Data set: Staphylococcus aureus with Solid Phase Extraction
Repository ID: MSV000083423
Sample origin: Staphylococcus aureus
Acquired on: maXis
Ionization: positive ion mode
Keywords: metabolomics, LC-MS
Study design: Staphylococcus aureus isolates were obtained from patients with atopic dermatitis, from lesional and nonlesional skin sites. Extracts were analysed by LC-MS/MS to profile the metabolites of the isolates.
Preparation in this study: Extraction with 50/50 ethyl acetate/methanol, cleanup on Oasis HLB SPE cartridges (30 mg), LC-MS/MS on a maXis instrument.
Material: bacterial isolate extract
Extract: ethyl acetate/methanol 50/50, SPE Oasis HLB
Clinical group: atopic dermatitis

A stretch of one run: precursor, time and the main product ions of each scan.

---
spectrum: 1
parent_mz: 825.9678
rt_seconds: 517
msms:
- [825.9718, 100]
- [117.0884, 15]
- [581.9316, 14]
- [196.8728, 12]
- [284.8180, 11]
- [246.9098, 11]
- [449.9091, 11]
- [321.9025, 10]
- [565.9536, 10]
- [685.4432, 10]
- [583.9178, 9]
- [260.9136, 9]
- [393.0654, 9]
- [411.9462, 9]

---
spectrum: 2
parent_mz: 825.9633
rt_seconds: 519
msms:
- [825.9620, 100]
- [357.8999, 23]
- [275.8946, 21]
- [449.9204, 17]
- [469.9145, 17]
- [275.9131, 16]
- [175.1341, 16]
- [268.8742, 15]
- [473.9357, 14]
- [473.2513, 14]
- [488.7803, 14]
- [561.9156, 14]
- [323.2574, 14]
- [385.7491, 13]

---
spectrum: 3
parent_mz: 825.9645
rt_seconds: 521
msms:
- [825.9680, 100]
- [693.9424, 32]
- [381.2860, 29]
- [353.7877, 23]
- [294.2008, 21]
- [336.8862, 20]
- [315.8965, 17]
- [384.7366, 17]
- [498.9606, 17]
- [581.9282, 16]
- [166.0299, 15]
- [421.2433, 15]
- [390.9296, 15]
- [487.3245, 14]

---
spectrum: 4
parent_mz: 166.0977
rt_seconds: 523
msms:
- [166.0992, 100]
- [84.0459, 9]
- [109.0648, 7]
- [124.0870, 6]

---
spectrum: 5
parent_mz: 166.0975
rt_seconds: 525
msms:
- [166.0973, 100]
- [124.0838, 27]

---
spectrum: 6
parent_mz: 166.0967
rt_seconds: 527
msms:
- [166.1006, 100]
- [124.0899, 19]
- [124.0740, 9]

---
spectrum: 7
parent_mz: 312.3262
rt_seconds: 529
msms:
- [270.2793, 100]
- [84.0782, 59]
- [270.2452, 59]
- [271.2860, 51]

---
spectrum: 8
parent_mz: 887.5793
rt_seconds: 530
msms:
- [887.5736, 100]
- [646.3510, 17]
- [645.3422, 16]
- [299.2496, 7]
- [621.1115, 7]
- [327.2707, 6]
- [717.4756, 6]
- [101.0623, 6]
- [347.1096, 6]
- [365.1180, 5]
- [369.1814, 5]
- [383.1504, 5]
- [469.7060, 4]
- [210.0838, 4]

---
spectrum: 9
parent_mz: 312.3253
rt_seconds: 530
msms:
- [312.3292, 100]
- [270.2777, 28]
- [95.0827, 27]
- [207.1279, 18]
- [277.0628, 13]

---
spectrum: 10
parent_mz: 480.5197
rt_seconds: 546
msms:
- [480.5130, 100]
- [226.2152, 14]
- [177.0796, 11]
- [254.9753, 11]
- [228.2237, 10]
- [256.2490, 10]
- [169.0532, 9]
- [285.2152, 9]
- [377.2733, 8]
- [242.2500, 7]
- [282.2576, 7]
- [258.2657, 6]

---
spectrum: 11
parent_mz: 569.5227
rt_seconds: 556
msms:
- [299.2577, 100]
- [327.2912, 86]
- [551.5008, 59]
- [552.5081, 30]
- [300.2635, 19]
- [328.2947, 19]
- [301.2647, 16]
- [328.2639, 14]
- [109.1008, 11]
- [567.1959, 11]
- [211.1288, 10]
- [283.2889, 10]
- [157.1223, 9]
- [329.2994, 8]

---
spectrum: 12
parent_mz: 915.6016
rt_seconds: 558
msms:
- [915.5990, 100]
- [645.3450, 17]
- [673.3647, 11]
- [405.1375, 8]
- [674.3656, 7]
- [646.3604, 6]
- [299.2632, 5]
- [645.1909, 4]
- [300.2661, 4]
- [418.7694, 3]
- [327.2844, 3]
- [328.2866, 3]
- [378.3213, 3]
- [551.3339, 3]

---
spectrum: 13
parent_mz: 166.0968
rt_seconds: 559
msms:
- [166.1000, 100]
- [124.0848, 27]

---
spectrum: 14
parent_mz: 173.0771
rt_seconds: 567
msms:
- [173.0792, 100]
- [172.1647, 17]
- [172.0636, 14]

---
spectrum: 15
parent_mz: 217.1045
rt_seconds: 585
msms:
- [217.1042, 100]
- [216.1199, 14]
- [217.4001, 4]

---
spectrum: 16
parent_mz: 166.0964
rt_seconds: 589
msms:
- [166.0981, 100]
- [124.0830, 10]

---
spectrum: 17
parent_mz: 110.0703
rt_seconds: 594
msms:
- [110.0707, 100]

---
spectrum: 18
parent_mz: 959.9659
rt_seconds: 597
msms:
- [959.9644, 100]
- [456.8216, 8]
- [958.0050, 7]
- [175.9782, 6]
- [677.9478, 6]
- [923.9904, 5]
- [140.0544, 5]
- [226.9502, 5]
- [557.7086, 5]
- [679.6935, 4]
- [389.7043, 4]
- [306.8846, 4]
- [615.9704, 4]
- [825.9576, 3]

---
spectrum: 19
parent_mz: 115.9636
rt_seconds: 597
msms:
- [115.9651, 100]
- [74.9319, 2]
